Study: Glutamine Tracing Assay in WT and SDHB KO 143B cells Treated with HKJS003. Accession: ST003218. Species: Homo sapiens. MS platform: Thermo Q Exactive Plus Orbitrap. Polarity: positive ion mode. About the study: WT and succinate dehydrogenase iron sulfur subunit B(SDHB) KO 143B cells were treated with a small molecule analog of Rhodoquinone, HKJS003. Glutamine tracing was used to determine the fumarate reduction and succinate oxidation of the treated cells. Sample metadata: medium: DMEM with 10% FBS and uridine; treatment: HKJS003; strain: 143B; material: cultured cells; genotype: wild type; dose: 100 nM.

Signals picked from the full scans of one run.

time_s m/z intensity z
595 101.060 3.3e4 -
595 70.049 3.3e4 -
595 196.133 3.2e4 -
596 553.061 1.2e5 -
596 627.950 1.1e5 1
596 187.013 9.4e4 -
596 149.096 3.8e4 -
596 108.058 3.6e4 -
596 533.964 3.3e4 -
596 74.118 3.1e4 -
596 165.102 2.9e4 -
596 185.071 2.4e4 -
598 186.016 4.1e5 -
598 612.121 3.2e5 1
598 88.040 1.3e5 -
598 207.998 8.3e4 -
598 573.992 5.4e4 -
598 665.039 4.0e4 -
598 204.008 3.6e4 -
598 213.094 3.4e4 -
598 150.128 3.3e4 -
598 167.013 3.1e4 -
598 133.101 2.6e4 -
599 567.063 1.5e5 -
599 74.095 1.4e5 -
599 611.027 8.6e4 -
599 605.019 4.1e4 -
599 536.374 2.9e4 -
601 589.045 3.4e5 1
601 426.991 1.1e5 -
601 176.038 8.6e4 -
601 227.201 4.1e4 -
601 502.986 3.6e4 -
601 137.059 3.5e4 -
601 258.206 3.0e4 -
602 191.066 2.0e5 -
602 450.067 1.2e5 -
602 158.137 4.3e4 -
602 197.154 3.4e4 -
602 290.146 2.9e4 -
604 294.140 9.4e4 -
604 105.104 6.8e4 -
604 194.077 4.6e4 -
604 87.045 3.5e4 -
604 205.155 3.1e4 -
604 127.123 3.0e4 -
604 123.092 2.7e4 -
605 337.172 6.8e4 -
605 134.045 4.1e4 -
605 152.100 4.0e4 -
605 259.957 3.7e4 -
605 420.332 3.5e4 -
605 358.876 3.3e4 -
606 291.130 1.5e5 -
606 295.143 6.9e4 -
606 364.065 6.2e4 -
606 119.086 5.5e4 -
606 132.166 3.5e4 -
606 97.040 3.0e4 -
608 258.110 4.0e5 -
608 132.077 1.8e5 -
608 303.048 1.4e5 -
608 104.111 1.0e5 -
608 274.015 5.2e4 -
608 257.153 4.8e4 -
608 118.082 4.7e4 -
608 436.342 4.3e4 -
608 244.191 3.1e4 -
608 186.124 2.7e4 -
608 150.078 2.3e4 -
609 145.097 3.7e4 -
609 168.066 2.9e4 -
609 137.082 2.6e4 -
611 298.993 5.8e4 -
611 99.045 4.9e4 -
611 424.960 3.3e4 -
611 144.066 2.9e4 -
612 306.095 4.4e5 1
612 261.037 3.7e5 -
612 305.001 1.4e5 -
612 521.067 6.6e4 -
612 744.083 5.0e4 -
612 149.059 4.7e4 -
612 171.102 3.6e4 -
612 373.051 3.6e4 -
612 351.069 3.5e4 -
614 243.027 3.7e5 -
614 98.985 3.0e5 -
614 207.005 2.5e5 -
614 278.064 2.0e5 -
614 140.011 1.9e5 -
614 427.095 1.6e5 -
614 310.115 1.1e5 -
614 333.058 1.0e5 -
614 433.109 1.0e5 -
614 543.050 6.3e4 -
614 428.092 4.9e4 -
614 204.087 4.7e4 -
614 489.029 4.2e4 -
614 114.055 4.0e4 -
